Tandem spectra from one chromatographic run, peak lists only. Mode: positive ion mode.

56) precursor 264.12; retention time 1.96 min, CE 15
136.086 <100> | 171.054 <39> | 175.074 <39> | 141.037 <37> | 115.017 <30> | 99.020 <29> | 159.051 <28> | 113.036 <22> | 117.033 <21> | 113.960 <18>

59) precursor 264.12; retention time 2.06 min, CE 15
136.086 <100> | 119.056 <12> | 171.053 <9> | 173.068 <8> | 143.053 <8> | 117.034 <8> | 115.018 <7> | 175.077 <6> | 129.035 <6> | 101.035 <6>

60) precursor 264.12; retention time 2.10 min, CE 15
136.085 <100> | 143.054 <26> | 159.051 <21> | 171.054 <19> | 173.070 <18> | 115.016 <17> | 119.057 <15> | 129.034 <14> | 117.034 <14> | 99.019 <13>

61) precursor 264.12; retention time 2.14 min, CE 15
173.070 <100> | 136.087 <73> | 117.033 <66> | 101.035 <55> | 143.053 <54> | 129.035 <51> | 105.030 <48> | 135.048 <42> | 159.051 <37> | 103.016 <34>

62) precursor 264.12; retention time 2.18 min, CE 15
171.053 <100> | 117.033 <91> | 143.053 <76> | 159.051 <69> | 103.015 <67> | 129.036 <53> | 175.077 <52> | 115.016 <46> | 135.048 <46> | 99.020 <45>

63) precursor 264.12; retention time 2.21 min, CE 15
117.033 <100> | 87.017 <71> | 129.036 <64> | 159.051 <53> | 171.054 <47> | 173.069 <42> | 99.020 <41> | 101.035 <39> | 113.037 <35> | 103.015 <33>

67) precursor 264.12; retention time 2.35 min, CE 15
101.036 <100> | 117.032 <91> | 159.049 <74> | 175.076 <57> | 87.017 <53> | 117.036 <51> | 99.020 <50> | 143.054 <45> | 173.069 <36> | 115.018 <35>

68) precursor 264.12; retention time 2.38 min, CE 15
117.033 <100> | 99.020 <64> | 101.036 <61> | 135.046 <36> | 129.035 <34> | 143.053 <32> | 103.015 <24> | 173.068 <22> | 161.067 <20> | 105.031 <20>

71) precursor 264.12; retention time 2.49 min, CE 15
117.033 <100> | 101.035 <85> | 159.051 <72> | 143.054 <65> | 87.018 <36> | 129.034 <31> | 129.038 <28> | 177.064 <28> | 115.016 <26> | 102.962 <24>

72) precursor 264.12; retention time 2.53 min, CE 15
117.032 <100> | 101.035 <82> | 87.017 <64> | 143.055 <59> | 103.015 <56> | 135.047 <48> | 105.032 <46> | 159.051 <43> | 177.065 <41> | 173.068 <37>

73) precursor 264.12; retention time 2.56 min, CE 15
101.035 <100> | 117.033 <85> | 159.052 <62> | 143.054 <59> | 87.017 <46> | 135.048 <39> | 99.020 <36> | 173.070 <36> | 129.033 <31> | 97.030 <28>

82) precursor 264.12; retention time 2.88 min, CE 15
171.055 <100> | 115.017 <57> | 175.078 <57> | 141.039 <45> | 129.036 <35> | 159.052 <34> | 87.017 <31> | 177.064 <30> | 157.037 <28> | 99.019 <27>

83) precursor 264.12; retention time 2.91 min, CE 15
99.019 <100> | 115.017 <97> | 175.077 <87> | 129.034 <76> | 171.052 <66> | 159.053 <49> | 115.044 <44> | 117.033 <38> | 143.054 <36> | 171.060 <34>

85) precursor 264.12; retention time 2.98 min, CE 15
175.077 <100> | 171.054 <84> | 115.017 <54> | 103.016 <52> | 159.052 <39> | 129.033 <30> | 99.019 <30> | 127.045 <29> | 153.037 <27> | 105.032 <25>

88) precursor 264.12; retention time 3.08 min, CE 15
175.075 <100> | 171.053 <92> | 129.035 <70> | 159.050 <56> | 99.019 <51> | 115.044 <45> | 115.097 <39> | 177.067 <39> | 115.020 <36> | 87.017 <33>

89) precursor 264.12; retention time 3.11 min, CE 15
171.054 <100> | 175.076 <73> | 103.015 <69> | 99.018 <66> | 115.017 <58> | 159.052 <49> | 141.039 <41> | 125.042 <39> | 159.048 <39> | 157.037 <36>

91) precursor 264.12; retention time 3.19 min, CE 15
175.077 <100> | 171.053 <99> | 159.051 <72> | 115.015 <68> | 105.032 <61> | 143.053 <47> | 103.016 <47> | 135.048 <41> | 99.019 <39> | 127.047 <38>

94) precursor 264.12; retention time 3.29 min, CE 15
175.075 <100> | 115.017 <92> | 97.031 <62> | 171.054 <60> | 129.034 <47> | 117.033 <44> | 141.038 <43> | 159.051 <39> | 176.077 <37> | 135.047 <37>

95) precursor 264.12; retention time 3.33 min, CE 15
175.078 <100> | 171.053 <87> | 115.017 <81> | 143.055 <78> | 99.019 <77> | 129.035 <58> | 115.045 <53> | 159.050 <46> | 147.049 <44> | 103.015 <38>

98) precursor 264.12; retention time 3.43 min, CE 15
175.076 <100> | 171.054 <55> | 115.018 <36> | 129.034 <33> | 115.044 <32> | 99.019 <28> | 159.053 <27> | 143.053 <27> | 125.040 <26> | 117.034 <25>

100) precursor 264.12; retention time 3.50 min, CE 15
175.076 <100> | 141.038 <47> | 129.036 <47> | 159.053 <44> | 171.052 <42> | 115.017 <41> | 115.043 <41> | 87.017 <21> | 147.051 <21> | 153.038 <20>

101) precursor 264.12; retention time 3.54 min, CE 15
175.076 <100> | 115.017 <73> | 115.044 <58> | 159.051 <57> | 171.052 <56> | 129.034 <55> | 87.018 <47> | 83.011 <34> | 171.057 <32> | 103.014 <29>

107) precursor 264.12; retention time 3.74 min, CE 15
175.075 <100> | 171.054 <94> | 115.018 <84> | 177.066 <52> | 99.019 <49> | 87.016 <44> | 127.046 <43> | 176.941 <33> | 129.034 <30> | 115.045 <29>

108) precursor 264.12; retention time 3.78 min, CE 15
159.052 <100> | 115.019 <96> | 175.075 <88> | 127.047 <74> | 97.030 <58> | 129.035 <55> | 143.056 <51> | 189.068 <51> | 171.053 <50> | 155.128 <46>

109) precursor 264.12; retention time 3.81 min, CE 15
171.054 <100> | 175.076 <72> | 99.020 <48> | 159.051 <36> | 127.047 <29> | 115.046 <24> | 118.942 <22> | 115.017 <21> | 173.068 <20> | 147.049 <19>

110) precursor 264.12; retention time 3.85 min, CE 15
175.077 <100> | 171.052 <63> | 115.017 <54> | 127.047 <37> | 176.079 <31> | 175.072 <30> | 117.032 <30> | 129.038 <27> | 129.034 <25> | 171.058 <21>

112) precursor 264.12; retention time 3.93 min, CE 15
115.017 <100> | 175.077 <87> | 171.053 <65> | 159.052 <39> | 103.017 <35> | 173.070 <31> | 114.967 <29> | 105.029 <27> | 176.077 <27> | 99.020 <25>

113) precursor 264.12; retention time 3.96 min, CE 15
175.077 <100> | 171.056 <71> | 177.066 <52> | 159.052 <45> | 117.034 <42> | 127.047 <37> | 115.018 <35> | 99.019 <34> | 129.035 <22> | 103.016 <21>

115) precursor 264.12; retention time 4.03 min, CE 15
175.076 <100> | 171.054 <71> | 115.019 <63> | 127.047 <58> | 141.039 <49> | 115.045 <44> | 103.015 <34> | 176.079 <31> | 157.038 <29> | 117.032 <27>

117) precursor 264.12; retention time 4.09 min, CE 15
175.076 <100> | 115.018 <89> | 129.036 <81> | 159.052 <80> | 171.053 <73> | 127.048 <43> | 86.967 <42> | 115.044 <36> | 97.032 <35> | 147.050 <32>

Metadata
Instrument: Waters SYNAPT G2-S
